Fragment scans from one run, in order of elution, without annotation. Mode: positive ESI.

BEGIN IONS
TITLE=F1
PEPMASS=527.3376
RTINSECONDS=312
153.1285 6
169.0508 11
187.0625 12
211.1302 85
212.1329 9
229.1357 4
247.2022 5
253.0893 5
260.1753 5
264.0450 5
272.1807 4
300.0966 5
309.1311 6
357.1904 100
358.1868 6
381.2609 83
382.2614 24
438.2550 5
END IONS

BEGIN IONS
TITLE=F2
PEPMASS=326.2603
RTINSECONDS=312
146.0583 7
158.0617 4
159.0697 45
160.0743 17
171.0992 5
172.0777 92
173.0840 21
180.0827 6
184.0753 29
185.0841 19
186.0920 9
190.0407 4
198.0917 49
199.0971 13
200.1051 8
212.1051 7
226.1222 9
324.2350 100
END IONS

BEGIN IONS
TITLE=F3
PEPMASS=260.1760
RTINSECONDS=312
146.0612 13
147.0679 13
159.0849 6
162.0571 15
175.0621 100
176.0723 16
177.0676 6
187.0601 19
188.0768 8
200.0761 8
202.0917 8
257.3148 7
258.1539 27
258.2820 4
END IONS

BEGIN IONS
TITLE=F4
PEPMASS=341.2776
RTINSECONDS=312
135.1174 21
159.0697 100
162.0558 47
168.0840 21
172.0786 58
173.0813 17
184.0800 23
186.0833 18
198.0957 38
200.0984 16
201.1143 18
214.1118 19
224.1175 17
230.1209 17
240.2320 15
244.1303 15
324.2392 20
326.2307 18
END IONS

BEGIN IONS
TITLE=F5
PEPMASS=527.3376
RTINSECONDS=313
124.9936 5
183.0969 5
187.0682 7
203.0254 5
211.1322 83
212.1345 10
242.1566 13
270.1797 6
282.2444 6
303.3338 5
307.0193 6
328.1204 6
343.1006 6
357.1893 80
358.1945 22
381.2636 100
382.2622 31
411.2018 7
END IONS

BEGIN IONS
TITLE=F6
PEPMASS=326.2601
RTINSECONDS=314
159.0700 31
160.0765 12
168.0835 4
172.0761 75
173.0845 15
174.0942 4
183.0692 9
184.0767 11
185.0842 10
186.0926 4
190.0335 6
191.0381 6
198.0938 34
199.0980 8
200.1051 4
212.1105 7
305.8478 5
324.2317 100
END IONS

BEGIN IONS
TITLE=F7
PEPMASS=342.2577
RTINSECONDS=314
95.0898 12
104.0616 13
158.0698 11
159.0696 100
162.0596 16
172.0768 53
175.0626 20
183.0687 18
184.0841 17
185.0852 32
186.0917 22
228.1327 22
240.1315 11
244.1378 14
249.2600 12
256.1702 14
324.2419 19
340.2275 62
END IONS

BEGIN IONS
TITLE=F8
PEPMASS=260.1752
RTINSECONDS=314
111.0877 9
118.0663 11
147.0687 19
160.0685 11
174.0563 13
175.0646 100
176.0727 16
184.0727 10
186.0497 11
188.0682 35
202.0910 13
242.1269 11
258.1698 7
END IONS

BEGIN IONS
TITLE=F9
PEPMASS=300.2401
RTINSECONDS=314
121.1051 12
122.9710 8
133.0799 10
144.0390 10
145.9732 12
159.0702 38
161.0763 8
162.0566 8
172.0745 29
175.0582 12
180.0736 9
184.0745 41
185.0772 21
188.0721 12
198.0934 15
214.0792 8
261.2757 9
298.2178 100
END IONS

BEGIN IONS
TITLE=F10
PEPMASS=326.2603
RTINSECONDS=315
132.0743 5
145.0536 5
159.0687 54
160.0735 11
172.0761 86
173.0824 23
182.0975 6
183.0684 6
184.0763 22
185.0830 15
186.0905 13
187.1062 4
198.0923 48
199.0947 12
200.1028 5
224.1080 4
225.1129 6
324.2340 100
END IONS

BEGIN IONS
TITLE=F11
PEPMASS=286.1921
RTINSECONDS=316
85.1021 5
133.0503 5
146.0602 23
159.0681 10
160.0746 5
171.1295 5
174.0562 9
175.0616 100
176.0589 10
186.0565 87
187.0613 10
187.9931 5
188.0762 24
198.1000 8
200.0761 16
201.0772 6
202.0907 11
244.1739 8
END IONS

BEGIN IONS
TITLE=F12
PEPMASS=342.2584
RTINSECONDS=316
159.0667 94
172.0749 84
173.0795 18
174.0603 19
185.0856 15
188.0718 46
200.1064 17
201.0953 15
212.0758 15
214.0788 16
230.1240 18
242.1558 17
244.1311 20
271.7321 17
282.2226 16
298.1557 15
324.2307 23
340.2260 100
END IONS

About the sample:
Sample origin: Pseudomonas aeruginosa
MS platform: microTOF LC
Study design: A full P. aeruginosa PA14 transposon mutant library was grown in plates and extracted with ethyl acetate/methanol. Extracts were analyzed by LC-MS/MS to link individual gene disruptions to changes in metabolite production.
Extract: ethyl acetate/methanol
Genotype: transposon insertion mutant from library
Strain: PA14
Project: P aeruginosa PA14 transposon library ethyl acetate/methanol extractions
